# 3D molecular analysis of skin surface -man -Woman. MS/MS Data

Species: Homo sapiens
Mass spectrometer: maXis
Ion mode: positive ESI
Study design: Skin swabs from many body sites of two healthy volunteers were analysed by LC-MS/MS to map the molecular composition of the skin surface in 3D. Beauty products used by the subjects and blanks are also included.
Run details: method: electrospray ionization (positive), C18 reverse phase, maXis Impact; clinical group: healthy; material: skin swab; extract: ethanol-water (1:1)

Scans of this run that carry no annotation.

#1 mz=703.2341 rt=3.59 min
161.0590(3057); 181.0494(10000); 202.8991(3425); 217.0711(3704); 251.8120(5278); 267.1303(3425); 326.0915(3889); 334.1148(3704); 343.1017(3333); 344.0972(3611); 373.1638(4260); 392.9291(3333); 457.2152(3147); 611.1974(3796); 614.7155(3147); 615.1843(3982); 641.2103(4260); 658.1166(3147); 679.5162(3611); 685.2294(4075); 693.8888(4353); 699.2388(3889)

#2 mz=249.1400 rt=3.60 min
128.0599(5967); 133.1059(8706); 160.8217(1290); 163.0757(5160); 176.0168(8546); 179.9541(2741); 182.0264(5967); 201.0100(9835); 207.1335(10000); 216.1251(6127); 217.1474(6612); 225.9891(7096); 231.1493(8706); 247.0987(5322)

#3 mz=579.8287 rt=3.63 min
99.0932(4624); 195.0089(4250); 196.0943(6626); 209.8576(10000); 221.9894(4624); 222.9452(5127); 304.1667(6499); 307.0910(5249); 339.1244(6001); 347.9919(6001); 353.1115(4624); 367.0801(4375); 373.0677(5625); 374.0755(4751); 414.9337(5127); 482.1422(5625); 517.2004(4751); 548.2855(6123); 561.2131(6123); 571.8281(6001); 577.3284(4375); 577.8737(6748)

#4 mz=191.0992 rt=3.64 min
113.0240(7090); 122.9458(7819); 127.0978(8365); 130.0448(8365); 149.9669(6726); 150.0942(2546); 154.9679(7819); 167.9762(10000); 168.0225(6726); 169.9706(5455); 173.1087(10000)

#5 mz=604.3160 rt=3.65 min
133.0858(2757); 152.0656(3072); 167.0718(3703); 181.0903(3781); 187.9510(4333); 207.0302(3151); 254.2716(3309); 366.8968(2915); 397.2524(3230); 420.9057(3230); 427.9288(3151); 434.8191(4096); 470.1305(2836); 475.2708(3230); 488.4153(2836); 497.0959(3072); 498.5702(4096); 520.9770(2994); 526.5061(3466); 556.5173(3309); 566.6096(4096); 601.8479(10000)

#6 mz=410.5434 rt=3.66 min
149.1325(6155); 153.9240(6768); 161.0589(4461); 174.9884(6155); 227.9320(5229); 236.1439(7232); 238.0315(8613); 238.9966(6768); 276.1465(5845); 277.1826(5384); 310.0919(6155); 317.1192(5691); 321.1151(5845); 322.9543(9232); 343.1121(6459); 348.9575(6459); 370.0867(10000); 373.2289(5691); 387.2574(7077); 391.2028(5077); 404.2122(7845); 408.2232(4616)

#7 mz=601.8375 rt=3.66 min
130.9996(4526); 133.0897(4946); 207.0588(4736); 231.0614(4841); 246.0690(6738); 281.1361(4841); 294.9630(4736); 303.0948(5366); 319.0145(4526); 331.1528(5474); 371.0061(4841); 388.8604(5581); 403.1678(4421); 435.1221(5264); 509.1573(5894); 539.2497(6313); 544.8235(4316); 558.0582(4526); 560.6093(4946); 598.3842(4316); 599.3735(10000); 600.2794(5791)

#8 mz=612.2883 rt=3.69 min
98.9803(6885); 107.0520(10000); 115.0513(5972); 137.0609(6362); 180.0928(5845); 201.0042(5063); 238.1637(4934); 254.1448(7144); 259.0772(5063); 282.9175(4934); 283.0916(5845); 283.1695(8960); 295.0965(6104); 343.1970(7012); 379.2005(8569); 434.2094(5972); 439.7632(5195); 522.6547(5195); 597.3868(6362); 598.9541(7144); 609.2371(7661); 609.3192(5195)

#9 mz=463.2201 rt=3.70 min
107.0459(3862); 109.0732(5840); 153.0514(5347); 173.0041(3665); 188.1149(5347); 222.0843(3665); 252.9060(3862); 272.0021(3960); 306.9846(3960); 307.1641(10000); 307.9512(3762); 308.1713(9604); 309.1013(3960); 318.1339(4753); 349.1829(3564); 363.1709(3665); 368.2784(3564); 373.1762(6040); 385.1003(4653); 399.2902(4158); 409.2013(3564); 426.1855(5347)

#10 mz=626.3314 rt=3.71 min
205.0593(7331); 209.1461(7664); 223.1503(8832); 263.1123(8666); 341.1468(6163); 353.0705(7498); 356.8649(6667); 365.0240(8329); 413.2652(6496); 436.0114(8495); 457.1345(6496); 503.1448(9834); 511.1176(6330); 533.1626(7165); 560.3649(7165); 578.1800(7331); 587.0715(6833); 616.3450(9331); 623.0345(8329); 623.8730(10000); 624.0418(6833); 624.3600(6330)

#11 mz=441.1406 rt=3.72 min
105.0417(5301); 161.0590(4299); 162.0709(4299); 175.0387(4200); 175.0755(4798); 213.0147(4699); 221.1393(8797); 239.0830(4798); 242.9326(3999); 254.1361(5301); 302.9774(5000); 339.1257(10000); 339.1831(4600); 343.0867(4398); 355.2240(4101); 380.9700(4299); 385.1650(3999); 395.1732(5998); 409.4872(4299); 423.1876(4101); 438.2125(4699); 439.2435(6299)

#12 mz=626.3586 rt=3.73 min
167.0695(6490); 181.0477(8425); 193.0989(7719); 209.1174(6490); 311.1480(6141); 313.0923(7719); 322.1041(6141); 342.8434(6667); 347.0979(6314); 352.9658(6314); 356.9026(5791); 405.2215(10000); 422.1115(8248); 438.9127(6490); 467.2745(7366); 497.2518(5791); 552.3193(7543); 564.8493(7719); 582.3412(6843); 592.0052(8948); 623.3511(6667); 624.3347(6314)

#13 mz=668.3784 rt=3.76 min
100.0922(6778); 127.8483(6948); 166.1114(8981); 247.1350(7118); 249.1115(10000); 254.1767(6269); 266.1101(6609); 337.1411(7118); 355.9521(6439); 412.3434(6099); 536.9191(7967); 559.1266(6948); 578.1466(6439); 595.2734(6269); 610.1699(7118); 621.6976(8472); 639.1915(8132); 659.5780(6948); 662.5816(6099); 665.3508(7288); 665.4277(9830); 666.4292(6609)

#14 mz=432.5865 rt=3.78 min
123.0474(6270); 127.0822(8306); 182.0533(5762); 188.9622(6611); 198.1201(5762); 199.1354(5762); 207.0591(5591); 238.7325(10000); 263.1351(7627); 265.0756(6440); 283.0652(8477); 285.9621(6104); 292.1777(7627); 311.1095(5933); 342.9136(6270); 349.1886(6777); 373.0219(7119); 387.0970(6440); 402.0870(6777); 406.1196(6270); 415.1570(5254); 430.3784(6270)

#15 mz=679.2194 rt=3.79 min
122.0341(6334); 133.0853(9329); 165.0052(6334); 194.0071(6334); 251.1306(7833); 271.8546(6665); 274.9676(5833); 289.1004(7833); 348.3449(7332); 364.2148(9329); 381.2149(6334); 404.7491(10000); 461.2158(6334); 503.1941(9163); 556.6167(8998); 559.2397(7332); 573.3715(5833); 579.9570(6500); 598.9889(6831); 618.9914(5998); 626.3809(7167); 676.7337(6500)

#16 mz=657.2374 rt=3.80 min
107.0521(4128); 140.0430(4128); 175.0466(4128); 181.0539(10000); 183.0536(4312); 187.0684(4036); 199.0713(4128); 210.9662(3669); 240.8589(4954); 248.0400(4678); 297.1447(6240); 301.0995(3486); 334.2751(3669); 343.1037(4221); 362.0948(4128); 385.1183(6240); 413.2776(4221); 470.2089(4954); 519.1851(3486); 597.5092(4587); 615.5204(3853); 655.7330(6328)

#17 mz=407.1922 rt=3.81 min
122.1110(6873); 126.9701(6091); 171.1220(6404); 218.0899(4687); 243.0474(5156); 281.0731(7342); 293.1373(5469); 299.1102(9062); 303.1265(10000); 316.1458(5313); 346.1939(6404); 349.1997(5469); 354.1971(6247); 361.1638(6247); 363.1180(6716); 363.2014(4062); 364.1882(5469); 371.1255(5625); 403.2610(4062); 405.1896(5000); 405.2277(3124)

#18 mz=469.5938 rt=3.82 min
90.0239(6395); 127.1136(8852); 205.0252(7542); 210.1172(7211); 219.1256(7542); 221.1385(10000); 235.0171(7377); 237.0779(7377); 243.1156(9184); 265.1306(7377); 265.1676(7377); 266.9744(6067); 287.1749(6556); 301.1064(5901); 331.1939(9014); 376.9449(6722); 384.1074(7704); 395.4542(9184); 397.2331(6067); 409.0847(7542); 459.2859(6395); 467.2656(7704)

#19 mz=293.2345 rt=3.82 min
102.0951(2593); 128.1028(2161); 135.1341(2964); 140.1089(2593); 142.0211(1605); 142.1184(2407); 158.1227(2346); 160.1341(10000); 160.1713(3210); 161.1420(3333); 162.1140(2037); 175.1493(2715); 209.9471(2839); 224.0104(3333); 231.1464(1975); 235.0415(2900); 249.1005(2407); 257.0563(3579); 257.1743(2037); 260.1157(3950); 273.2151(3210); 291.1920(2161)

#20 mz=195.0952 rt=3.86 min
99.0833(3601); 113.0663(3201); 133.0971(3701); 137.0959(3601); 148.9942(3401); 154.9679(4299); 178.0875(5298); 184.9485(3601); 193.0767(3899); 195.0987(10000)

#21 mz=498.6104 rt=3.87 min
133.0852(5957); 144.0775(7754); 177.1169(10000); 188.1013(4719); 199.1233(6182); 200.1306(6406); 230.1519(8428); 252.1722(6294); 276.1583(6743); 288.0928(4607); 289.7842(4944); 343.0842(4832); 350.2900(4944); 383.2456(4944); 407.1065(5171); 430.6878(6743); 442.9242(4719); 478.2478(4944); 479.3321(5171); 482.2951(6743); 491.9759(4944); 496.1916(6182)

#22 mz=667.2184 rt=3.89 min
221.9657(7543); 231.9518(6065); 238.1086(6884); 253.0896(6720); 301.0441(7212); 315.1204(5737); 339.1245(4427); 362.8676(7543); 386.1420(5901); 395.2206(6392); 403.2089(4754); 409.2254(5246); 411.1440(5901); 423.1220(6720); 429.0910(7212); 437.4088(10000); 441.1418(5573); 444.9496(5246); 505.2406(7543); 553.9293(4590); 568.1128(5246); 610.0027(7543)

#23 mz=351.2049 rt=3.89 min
152.1001(3050); 181.1200(1769); 205.9808(2256); 221.0387(2073); 239.1476(427); 280.0863(2439); 285.9216(1586); 286.0865(2683); 291.1341(2073); 291.9837(2317); 293.1819(3660); 295.1822(2134); 303.1922(1037); 319.1321(3111); 327.6964(732); 330.2231(1464); 331.0590(976); 331.1205(2317); 331.1785(915); 334.2022(2622); 349.1933(10000); 349.2368(732)

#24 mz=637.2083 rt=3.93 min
178.1141(7693); 202.0977(6348); 210.1143(6539); 214.8543(10000); 233.0260(9041); 286.0831(6539); 308.1119(8270); 371.2518(9229); 392.1209(8846); 426.0910(9805); 440.1476(9618); 459.8318(8075); 488.8953(7116); 501.2939(7116); 501.9536(7887); 530.8629(8464); 541.8645(7693); 561.3310(8075); 592.6638(8846); 599.0568(7498); 617.2742(9041); 621.4196(6539)

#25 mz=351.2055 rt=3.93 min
105.0335(5866); 129.1454(1333); 130.0380(5465); 137.0633(7198); 155.1438(4134); 167.0411(5866); 214.0674(3732); 216.9275(5866); 219.0754(5731); 245.9849(6932); 275.0895(5866); 287.1309(7333); 306.8451(5600); 308.2704(4932); 315.1945(1333); 329.1751(6530); 331.1893(5465); 346.3041(3466); 347.2239(1467); 349.1904(10000); 349.1964(6264)

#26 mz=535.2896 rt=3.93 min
133.0880(6147); 159.0825(4688); 177.1130(5415); 199.1296(5835); 221.1363(5522); 243.1439(5210); 265.1663(6040); 278.1246(5625); 279.8406(7085); 287.1748(5312); 353.2238(10000); 368.2325(5312); 403.9725(5835); 419.2705(5103); 425.4914(5210); 470.9426(6147); 507.2600(5625); 511.5181(5000); 519.1757(5000); 527.6854(5835); 533.3309(5625); 535.2845(6040)

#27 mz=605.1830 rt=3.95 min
107.0521(5864); 160.0982(5345); 167.0720(6204); 209.0771(5345); 213.0351(6895); 229.1085(7932); 272.1630(6550); 296.9114(8450); 321.9219(6204); 366.6533(10000); 373.1601(6377); 438.7751(5518); 441.1795(5518); 457.7049(8618); 508.1479(7932); 523.0100(5518); 526.5158(7241); 558.2892(8277); 568.1129(7068); 568.3311(8791); 571.9758(7759); 583.6193(6723)

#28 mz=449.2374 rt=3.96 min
87.8973(5571); 167.1080(5288); 171.0959(5430); 209.1346(7998); 217.0976(6714); 227.1217(6143); 229.9135(6431); 233.0048(6001); 244.1096(6143); 265.0981(6714); 265.1435(7002); 323.2195(7998); 329.8868(6143); 341.2350(6431); 359.2374(6284); 376.7014(6572); 391.2308(5713); 391.9830(7144); 407.2110(5713); 446.1426(5430); 447.2298(10000); 449.2404(6431)

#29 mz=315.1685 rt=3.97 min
99.0437(9786); 99.0595(3827); 115.0727(8931); 200.9761(4255); 203.0097(6593); 209.1202(7445); 219.1399(10000); 224.1174(7655); 226.9807(5317); 253.1275(6593); 269.2096(10000); 272.0119(7655); 313.2119(9572)

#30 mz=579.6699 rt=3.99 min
155.0966(6088); 161.1145(6195); 184.0833(5436); 201.1284(5650); 206.8728(5762); 221.1335(6088); 243.1490(6302); 265.1589(6740); 285.8978(7392); 310.1866(6628); 315.1908(5650); 326.0159(5323); 354.2236(6088); 419.2457(5543); 519.4838(5436); 540.6371(7280); 549.6514(6302); 550.9727(5650); 564.6360(5869); 577.0269(5436); 577.3318(10000); 579.6688(5762)

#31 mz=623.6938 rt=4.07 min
166.0935(7068); 167.0695(7587); 211.1281(6898); 229.2683(6898); 243.1498(10000); 265.1629(9311); 287.1749(7932); 309.1784(7068); 350.0928(8970); 357.1358(7932); 366.0096(5864); 374.9461(7932); 388.9747(7242); 416.1144(6723); 441.2674(7587); 485.2851(6208); 490.9130(6034); 560.8268(8792); 561.1616(9659); 579.6119(6379); 620.8297(8792); 621.1865(8621)

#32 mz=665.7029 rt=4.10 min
140.0830(6921); 161.0666(6662); 243.1559(6921); 265.1651(6408); 285.1146(7047); 287.1815(7690); 309.6894(5769); 327.1167(6153); 343.1236(5894); 365.2218(5769); 397.7528(6408); 403.1370(6792); 415.6517(5769); 434.8570(10000); 440.1548(6792); 440.1609(8329); 551.3282(6153); 562.5483(6023); 564.7075(7176); 638.0297(7435); 639.8557(5639); 655.7145(7047)

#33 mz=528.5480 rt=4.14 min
124.0804(5601); 133.0554(2849); 133.0918(2949); 155.0967(2600); 177.1102(6152); 188.1040(2549); 199.1263(3000); 221.1415(10000); 225.1107(2800); 272.8233(2500); 280.1695(2949); 345.8606(3000); 364.1424(2500); 397.8400(2549); 419.2460(2749); 450.7531(2949); 460.8993(3601); 470.9555(2949); 506.6596(3601); 516.5761(2450); 522.0546(2500); 523.3286(2500)

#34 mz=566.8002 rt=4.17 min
182.2143(4274); 207.7870(4680); 232.1397(4274); 236.1350(4921); 265.1649(5485); 276.1633(4518); 286.1773(4759); 288.1873(4597); 307.8534(5162); 336.8742(4518); 353.2088(4356); 358.9544(4274); 384.7354(5162); 403.2208(4274); 496.1650(4597); 519.1575(5244); 544.7961(5000); 545.0656(4436); 546.2278(4436); 561.5761(10000); 561.8205(4597); 564.2723(4838)

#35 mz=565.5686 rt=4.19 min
123.8655(6094); 133.0894(9429); 199.1245(8667); 221.1368(5430); 243.1528(8096); 265.1662(9141); 277.0305(4951); 279.8366(10000); 280.1796(6191); 309.1911(9238); 331.1749(5239); 353.2201(5239); 407.2552(5142); 484.6627(6284); 506.3059(6001); 508.2692(5903); 534.5192(5049); 540.3138(7715); 562.5908(5142); 563.3490(6094); 564.0551(6001); 565.5685(5620)

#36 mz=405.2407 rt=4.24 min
105.0703(2053); 125.1057(6606); 183.1047(2769); 203.1119(5444); 217.1406(7856); 218.1428(1608); 221.1423(2769); 244.7288(2678); 245.1368(2856); 246.1442(8662); 249.1947(2411); 254.9039(4822); 308.9789(3481); 314.0650(1517); 323.1730(3394); 347.2203(2856); 369.2301(3750); 386.1578(2590); 387.1321(982); 387.2318(10000); 388.2881(1875); 403.2410(3481)

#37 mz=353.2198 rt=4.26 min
140.8992(6937); 153.0711(7551); 200.8803(7956); 227.7460(9792); 239.1446(6532); 249.1067(8975); 254.7196(3060); 257.2126(2858); 257.8481(7753); 270.8776(10000); 274.9543(7956); 274.9873(2652); 321.3010(6734); 333.1371(8570); 351.1324(8975); 351.1884(6734)

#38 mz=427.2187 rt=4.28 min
124.1248(8705); 146.8498(5965); 171.1480(8705); 173.0565(7740); 183.9755(9194); 254.8022(8222); 255.1740(4838); 261.1470(7098); 263.9686(3870); 301.8666(5806); 305.1220(6127); 313.9910(5644); 333.1735(5321); 341.0293(6127); 351.1772(5159); 366.2419(5321); 367.4502(3870); 370.2021(7098); 377.1188(6292); 382.8953(7098); 398.6941(6127); 425.2495(10000)

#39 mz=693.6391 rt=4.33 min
298.1298(7875); 301.8317(7572); 302.2744(7572); 367.8925(8786); 369.1647(6970); 379.2083(7723); 394.2279(6818); 456.7598(8634); 500.1269(8331); 516.5713(7420); 517.9790(6970); 548.6348(7875); 554.1163(8027); 562.3354(6818); 599.9693(7723); 633.2075(6970); 639.3821(6970); 665.8739(10000); 667.3588(7572); 681.4108(7268); 690.3022(8027); 691.6624(7875)

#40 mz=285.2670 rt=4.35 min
109.0960(5576); 110.9433(4920); 153.1350(6888); 182.0235(5247); 194.0013(6888); 195.1367(4920); 197.0261(3444); 209.1863(5576); 211.1077(5905); 213.1831(4264); 221.9211(6394); 223.1293(3935); 240.1364(5082); 243.1092(10000); 243.2266(5082); 243.8855(7870); 250.9978(7706); 262.0995(7706); 271.9659(5082); 272.8823(8035); 278.0913(5576); 283.1350(5576)

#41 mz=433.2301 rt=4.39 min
107.0881(1713); 123.1135(1472); 125.0955(1713); 143.9867(1472); 188.1421(1438); 245.1397(8286); 259.1342(1301); 285.0706(1267); 335.1813(1301); 343.6986(1678); 346.1232(1404); 375.0729(1506); 384.9889(1267); 391.4195(2020); 397.2180(1713); 398.2209(2568); 409.2896(1370); 412.3633(1678); 414.1879(1267); 415.2283(10000); 416.2278(3186); 431.2518(2089)

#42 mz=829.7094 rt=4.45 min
168.1077(6079); 219.1049(6890); 221.1393(6216); 265.1630(5947); 420.8286(5674); 511.2886(6353); 513.1263(5947); 529.1723(7705); 573.6810(6484); 576.0526(6621); 647.3481(6079); 653.5301(5811); 696.2134(9189); 737.0881(6484); 757.6476(6484); 764.9507(7163); 782.2147(6621); 788.5728(6484); 813.5927(7295); 825.9660(10000); 826.2834(6216); 827.9653(5947)

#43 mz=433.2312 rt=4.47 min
99.0714(2362); 107.0851(1403); 113.0198(1844); 134.9583(1476); 161.0616(1476); 191.0744(1771); 203.1459(1403); 207.0648(1698); 227.1272(6382); 228.1276(1512); 245.1385(6533); 246.1405(1476); 262.1030(1882); 277.1167(1660); 303.9828(2177); 396.3253(1512); 397.2207(5352); 398.2152(2177); 415.2319(10000); 416.2397(2693); 416.2889(2067); 431.2232(2324)

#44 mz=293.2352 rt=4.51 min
102.0990(3291); 146.1103(2920); 158.9971(3540); 160.1342(10000); 160.1636(3604); 161.1373(2920); 206.1036(3665); 209.1144(1925); 235.1283(2981); 237.2096(1925); 273.2573(3167); 274.2155(2236)

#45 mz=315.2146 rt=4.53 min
98.9902(4333); 105.0702(6001); 129.0889(7834); 135.1410(6001); 171.0360(5000); 195.2174(6001); 202.8878(6664); 203.0210(5165); 213.0146(5498); 223.0700(5334); 233.9808(6664); 252.2322(6166); 260.7514(10000)

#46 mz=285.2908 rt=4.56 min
80.0737(10000); 95.0834(7019); 108.9588(1064); 189.1288(7233); 193.9957(7870); 197.9741(8931); 213.0407(8718); 223.1234(5744); 237.0593(5531); 242.1823(8084); 242.9758(7233); 243.1929(6382); 244.9925(6382); 245.9067(2765); 247.0440(9359); 265.1530(8511); 269.1702(6805); 282.7769(9145); 283.2657(9786)

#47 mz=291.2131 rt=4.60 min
102.0990(1342); 111.8486(1586); 129.0911(1179); 142.1234(1830); 145.0777(1586); 146.1199(569); 160.1357(10000); 161.1347(1666); 167.9657(1219); 235.0414(1666); 251.8152(1830); 271.7034(1951); 273.2175(3416); 274.2224(1830); 275.2149(1382); 287.2994(610); 288.8566(1666); 289.1247(2236); 289.2096(2317)

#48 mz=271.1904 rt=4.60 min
177.0091(6665); 178.8798(1999); 192.9218(3999); 209.1173(4399); 209.9988(6132); 225.0061(5198); 244.2260(666); 247.0785(5198); 249.9554(5465); 261.2690(4399); 268.9745(4665); 269.1801(5465); 271.1876(10000)

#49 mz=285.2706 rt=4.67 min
114.1077(6127); 135.1155(8387); 203.0665(8225); 205.0508(10000); 206.0379(4032); 210.0739(4676); 211.0991(6775); 215.0586(5642); 229.0061(5000); 247.0661(4838); 247.2444(5321); 269.1835(5804)

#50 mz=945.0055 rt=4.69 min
134.9998(5340); 331.1204(3524); 353.0030(4317); 358.1517(5340); 393.9633(4317); 396.8045(4317); 447.9012(3637); 475.8570(6816); 526.9860(4091); 570.1779(4317); 607.3609(3637); 676.2206(5340); 676.8574(3408); 712.3901(3864); 734.0759(4433); 786.5674(5227); 796.2585(5000); 819.1533(3864); 849.0107(4204); 850.4088(5000); 885.1128(3864); 942.7548(10000)

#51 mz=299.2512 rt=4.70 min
217.2118(4299); 239.2368(10000); 257.2498(3999); 258.2572(3799); 259.0734(3401); 282.2084(2100); 283.1754(2100); 286.1335(4099); 297.1273(4099); 297.2371(4700)

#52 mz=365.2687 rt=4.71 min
115.0428(5796); 137.0680(6951); 145.1281(5942); 177.0189(6083); 183.1719(6083); 193.1182(5942); 234.1757(4347); 240.2352(6374); 262.2168(10000); 262.2402(5214); 273.1060(7680); 275.1951(4925); 296.1231(4636); 300.0573(6083); 302.9392(5359); 304.9724(4490); 305.1497(4636); 307.2722(6374); 330.9539(5214); 344.9359(8112); 345.2242(5214); 363.1685(4490)

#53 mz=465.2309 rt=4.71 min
140.0688(7221); 146.1199(8332); 175.0755(7779); 180.9753(5740); 188.0330(7038); 193.1293(8894); 247.0379(7779); 295.1855(9817); 311.1584(5187); 339.9862(5928); 341.8970(6298); 362.0453(7221); 396.6540(8149); 397.0068(5740); 401.0385(6111); 403.8125(8894); 405.0812(5370); 421.2450(7221); 431.9897(6851); 432.9292(6298); 446.3317(10000); 449.7832(9443)

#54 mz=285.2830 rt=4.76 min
98.9803(2570); 123.9962(1047); 146.9268(3238); 146.9703(3618); 177.1645(3618); 188.9674(4475); 209.1950(5998); 229.2199(4381); 233.1110(857); 240.2335(10000); 241.2294(4285); 243.2334(3142); 261.2208(1333); 267.0941(3142); 283.1721(4285)

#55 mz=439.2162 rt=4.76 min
226.9203(3790); 240.8741(4945); 259.8619(3369); 265.0526(4736); 306.9670(5579); 319.0147(4106); 323.2228(2632); 343.0017(4527); 364.3816(5052); 378.4216(4736); 381.0863(4527); 399.2264(4315); 400.2291(4527); 402.8252(3369); 405.2654(2526); 420.2774(3472); 436.9592(4106); 437.1963(4421); 437.2409(10000); 437.2837(3999)

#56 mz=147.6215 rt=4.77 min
111.1048(4048); 120.1101(4524); 129.1161(10000); 131.0635(3572); 131.9604(2539); 132.0701(4443); 133.9613(3491); 135.0276(3491); 138.1207(4683); 142.1206(1904)

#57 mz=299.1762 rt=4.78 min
124.9398(5998); 135.8777(6399); 145.9299(5731); 151.0783(4799); 161.0939(4799); 181.0637(6266); 190.1841(7330); 201.7866(5201); 219.0754(7330); 222.1703(8797); 238.1116(5463); 240.0964(5067); 240.2313(4933); 241.2357(4265); 257.0944(5067); 257.2481(10000); 258.2445(5067); 260.9732(4000); 264.1657(4265); 279.2276(4133); 280.9028(5067); 297.2337(5067)

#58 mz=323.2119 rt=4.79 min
107.0933(4666); 133.9683(6221); 135.0091(3999); 163.0756(4443); 163.1112(4333); 185.0293(5557); 197.0653(4556); 218.1192(4333); 223.1295(3999); 225.0211(5444); 234.0265(4221); 265.2504(3889); 280.2628(4443); 281.1630(5669); 285.1045(3889); 285.2726(10000); 285.2960(5776); 297.1651(3889); 304.2465(3999); 308.2341(4333); 321.1653(5669); 321.2652(4666)

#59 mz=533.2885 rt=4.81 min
100.1101(5968); 147.0813(7258); 155.1042(10000); 219.1078(7581); 237.2219(7097); 238.1669(9839); 269.9252(7742); 279.1478(9032); 307.1485(7581); 383.9083(5806); 433.0659(6935); 437.8917(5806); 440.0182(6613); 461.2370(6129); 462.2633(7903); 496.1119(6129); 499.4865(5968); 518.3100(6129); 519.1984(6290); 530.4136(6613); 531.2913(6935); 531.3565(9032)

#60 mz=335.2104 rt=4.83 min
130.9998(3335); 143.9462(8255); 145.1089(7622); 243.1839(10000); 245.0038(6032); 249.1036(6191); 277.1763(5872); 293.1683(3335); 298.1678(8893); 315.2688(4604); 329.1752(9367); 333.1631(6351); 333.2038(7303)
